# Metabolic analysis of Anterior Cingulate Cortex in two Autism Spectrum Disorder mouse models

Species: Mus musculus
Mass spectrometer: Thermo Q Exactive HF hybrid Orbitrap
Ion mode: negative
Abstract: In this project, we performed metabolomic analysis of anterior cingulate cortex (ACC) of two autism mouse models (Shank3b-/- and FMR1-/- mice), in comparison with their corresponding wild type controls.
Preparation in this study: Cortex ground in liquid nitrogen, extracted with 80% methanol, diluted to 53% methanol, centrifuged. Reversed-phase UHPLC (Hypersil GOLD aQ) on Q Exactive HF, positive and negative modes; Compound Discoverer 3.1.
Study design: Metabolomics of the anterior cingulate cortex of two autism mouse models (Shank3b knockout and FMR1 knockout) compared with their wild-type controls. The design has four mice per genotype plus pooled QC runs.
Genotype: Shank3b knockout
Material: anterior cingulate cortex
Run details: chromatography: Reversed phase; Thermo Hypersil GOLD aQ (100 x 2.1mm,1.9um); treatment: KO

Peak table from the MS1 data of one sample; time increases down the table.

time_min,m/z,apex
1.03,203.0237,1.4e5
1.03,302.0527,7.1e5
1.03,376.9797,1.6e5
1.04,320.0633,9.9e5
1.04,240.0519,2.4e5
1.04,287.9952,2.4e5
1.04,110.0252,1.2e5
1.06,118.9274,1.8e5
1.06,240.8714,1.7e5
1.06,162.9315,1.6e5
1.06,237.8719,1.2e5
1.06,238.9134,6.5e5
1.06,404.1323,5.6e5
1.06,216.8544,4.2e5
1.06,390.1164,3.6e5
1.06,419.0254,2.2e5
1.06,195.9062,2.0e5
1.06,316.8910,1.9e5
1.06,237.9171,1.6e5
1.06,239.9133,1.5e5
1.06,454.9309,1.4e5
1.06,240.9093,1.4e5
1.06,238.8708,1.4e5
1.06,234.8729,1.3e5
1.06,236.0439,1.1e5
1.06,421.0204,1.1e5
1.06,512.8467,1.1e5
1.06,328.4321,1.1e5
1.08,394.9094,8.8e5
1.08,308.9789,7.8e5
1.08,360.9717,4.7e5
1.08,325.0662,4.3e5
1.08,289.0686,3.2e5
1.08,396.9041,3.1e5
1.08,271.0580,2.8e5
1.08,226.0364,2.3e5
1.08,359.0041,2.0e5
1.08,376.1008,1.7e5
1.08,422.0888,1.1e5
1.09,247.9375,1.0e6
